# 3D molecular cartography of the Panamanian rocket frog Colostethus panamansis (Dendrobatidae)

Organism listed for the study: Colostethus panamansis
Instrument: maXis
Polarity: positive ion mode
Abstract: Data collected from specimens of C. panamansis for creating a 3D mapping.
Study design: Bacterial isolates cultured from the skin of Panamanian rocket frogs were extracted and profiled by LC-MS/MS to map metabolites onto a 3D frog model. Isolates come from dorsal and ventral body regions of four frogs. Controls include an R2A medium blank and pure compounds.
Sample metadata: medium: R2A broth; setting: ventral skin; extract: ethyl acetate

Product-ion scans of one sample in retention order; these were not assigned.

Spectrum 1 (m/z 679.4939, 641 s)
m/e: 111.082,211.172,311.165,335.233,353.230,363.211,366.111,367.219,433.159,437.179,583.262,676.383,677.309,677.437
Abund: 80,66,74,98,82,75,72,75,71,82,79,69,77,100

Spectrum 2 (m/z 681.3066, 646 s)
m/e: 115.074,136.060,164.930,275.105,295.144,351.207,365.146,420.205,545.284,591.271,592.269,635.258,661.838,679.474
Abund: 33,33,47,26,30,35,27,27,26,100,34,31,27,26

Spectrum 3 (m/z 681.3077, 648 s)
m/e: 123.040,237.086,339.226,351.035,383.162,422.251,435.200,545.271,591.282,591.327,592.288,636.286,678.382,679.445
Abund: 58,50,65,49,48,49,93,77,100,55,87,81,61,48

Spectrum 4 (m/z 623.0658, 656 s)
m/e: 289.942,291.937,331.956,351.955,393.971,395.965,413.977,415.973,455.987,475.992,477.989,540.006,541.012,558.015
Abund: 9,7,11,12,26,8,17,17,20,29,37,100,13,36

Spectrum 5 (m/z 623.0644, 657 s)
m/e: 289.942,331.953,351.961,353.958,393.971,413.979,415.975,455.986,457.982,475.993,477.990,540.005,541.011,558.015
Abund: 8,18,11,9,27,13,15,24,7,23,39,100,11,32

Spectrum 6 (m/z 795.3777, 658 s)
m/e: 109.024,119.122,124.045,155.102,348.078,375.228,450.198,451.151,494.670,600.003,636.990,705.328,706.334,749.343
Abund: 84,88,79,64,87,65,74,64,73,78,70,92,71,100

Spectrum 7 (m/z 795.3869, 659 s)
m/e: 97.068,200.111,253.243,264.081,284.021,306.138,312.172,321.154,383.274,393.174,399.163,468.206,470.090,751.350
Abund: 94,85,100,87,86,97,85,85,91,94,89,91,88,96

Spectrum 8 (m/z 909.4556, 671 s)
m/e: 132.062,219.134,300.213,326.206,338.991,367.260,383.222,509.268,609.267,711.221,727.330,771.029,771.436,907.333
Abund: 100,58,63,63,63,66,62,74,64,60,66,74,62,63

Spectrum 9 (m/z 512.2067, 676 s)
m/e: 241.930,256.263,257.268,257.936,259.939,267.923,269.915,283.264,283.910,284.920,301.927,303.926,509.189,510.187
Abund: 56,100,30,48,56,47,31,91,31,31,37,34,31,76

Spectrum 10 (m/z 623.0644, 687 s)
m/e: 269.938,289.944,331.955,351.963,393.970,413.980,415.972,455.991,457.982,475.993,477.991,540.008,541.012,558.018
Abund: 9,8,21,10,23,15,13,19,8,28,37,100,15,30

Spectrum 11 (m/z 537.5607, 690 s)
m/e: 208.090,256.264,281.292,282.278,283.281,284.301,285.025,286.971,299.302,310.317,311.300,461.276,535.307,535.364
Abund: 5,14,10,100,31,7,7,6,21,5,8,8,5,8

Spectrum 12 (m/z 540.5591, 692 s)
m/e: 166.052,256.265,257.268,282.283,283.276,284.293,285.294,299.302,300.310,311.294,312.315,461.261,463.274,499.248
Abund: 10,43,11,100,48,38,11,14,12,27,10,14,17,10

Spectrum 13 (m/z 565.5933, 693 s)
m/e: 237.162,281.295,282.277,283.279,284.296,299.296,300.308,309.324,310.312,311.307,327.334,433.198,510.172,512.161
Abund: 8,17,100,11,6,9,7,16,88,17,22,6,7,7

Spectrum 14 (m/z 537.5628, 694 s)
m/e: 133.039,183.063,228.039,256.261,281.291,282.277,283.283,285.013,285.043,299.311,300.308,311.298,461.264,485.316
Abund: 5,4,4,8,15,100,25,4,7,14,4,9,7,4

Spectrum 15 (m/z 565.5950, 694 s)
m/e: 153.123,281.301,282.279,283.282,299.302,300.305,309.330,310.317,311.320,312.316,327.293,327.342,331.156,562.322
Abund: 5,5,100,24,15,6,11,55,9,6,5,14,5,11

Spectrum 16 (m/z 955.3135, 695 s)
m/e: 103.077,131.072,147.104,257.167,339.051,417.166,554.007,555.005,555.023,555.997,598.041,613.557,642.048,642.092
Abund: 19,6,10,7,5,6,100,13,15,5,6,5,11,6

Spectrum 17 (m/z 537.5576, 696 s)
m/e: 172.075,256.269,276.164,281.293,282.279,283.282,283.967,284.290,299.306,300.303,311.296,387.207,461.285,485.311
Abund: 3,9,3,10,100,29,4,9,12,6,7,3,5,3

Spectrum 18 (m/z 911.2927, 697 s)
m/e: 103.077,120.091,147.101,377.162,386.177,465.263,554.010,555.011,556.011,598.034,642.062,686.096,895.207,909.406
Abund: 6,4,7,4,3,3,100,20,6,6,4,4,4,4

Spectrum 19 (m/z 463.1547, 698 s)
m/e: 211.029,223.064,224.064,225.041,226.042,227.022,281.049,283.029,285.012,298.089,299.061,300.061,301.056,418.191
Abund: 11,41,17,100,12,16,19,14,12,7,95,36,14,7

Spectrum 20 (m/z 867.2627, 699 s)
m/e: 103.075,118.993,120.074,143.127,147.103,422.981,485.316,534.174,554.011,555.013,555.999,587.556,598.021,598.058
Abund: 8,6,5,5,13,5,6,7,100,24,5,5,5,5

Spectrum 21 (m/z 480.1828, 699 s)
m/e: 207.032,223.062,224.064,225.045,226.047,227.025,281.051,285.010,297.081,299.062,300.064,301.061,355.075,434.201
Abund: 14,81,14,84,19,10,20,14,6,100,21,20,13,11

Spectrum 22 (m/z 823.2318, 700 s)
m/e: 103.075,152.036,175.110,378.145,405.229,454.263,465.268,490.060,510.198,554.011,555.011,556.015,820.435,821.429
Abund: 14,4,4,4,4,4,5,4,4,100,13,4,4,7

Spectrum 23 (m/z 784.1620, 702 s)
m/e: 126.066,141.052,169.084,183.093,184.076,185.075,213.110,229.106,246.111,286.165,443.258,482.300,555.008,781.512
Abund: 32,61,41,35,28,27,30,53,53,100,37,29,29,27

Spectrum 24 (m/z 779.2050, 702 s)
m/e: 103.073,133.091,138.066,169.088,212.077,217.074,223.065,297.083,355.058,432.180,554.007,555.008,678.417,777.542
Abund: 11,7,7,11,8,7,9,8,7,8,100,8,7,54

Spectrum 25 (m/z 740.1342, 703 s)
m/e: 112.049,125.058,138.090,141.052,185.080,242.137,243.140,257.159,326.209,349.225,353.189,451.267,555.012,556.011
Abund: 40,49,31,31,35,100,26,25,24,29,26,34,31,40

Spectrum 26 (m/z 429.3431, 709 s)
m/e: 123.118,137.070,182.129,187.047,204.076,221.166,271.166,286.127,290.182,326.964,387.169,387.194,427.255,427.304
Abund: 35,41,67,24,30,32,48,28,27,25,43,38,70,100

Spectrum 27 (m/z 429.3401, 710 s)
m/e: 97.095,107.086,135.116,153.057,161.134,179.148,270.165,297.193,298.159,319.303,340.216,387.198,427.246,427.289
Abund: 45,43,78,45,74,48,46,42,71,49,42,100,69,76

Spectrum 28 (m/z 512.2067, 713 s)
m/e: 240.932,241.928,242.935,243.942,257.936,258.938,259.938,261.948,269.918,283.914,285.915,287.932,303.926,510.182
Abund: 28,40,22,47,100,54,84,21,35,51,52,33,33,63

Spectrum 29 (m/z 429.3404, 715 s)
m/e: 106.063,113.063,123.119,135.085,135.103,158.083,196.163,255.107,271.160,298.173,311.290,387.182,427.256,427.304
Abund: 22,22,39,22,23,24,24,23,31,21,29,31,21,100

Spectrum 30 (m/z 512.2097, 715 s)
m/e: 134.902,239.926,240.932,241.932,243.941,257.936,259.938,268.916,269.924,283.916,284.919,285.915,287.932,510.188
Abund: 32,52,48,85,95,55,100,38,47,69,32,91,55,65
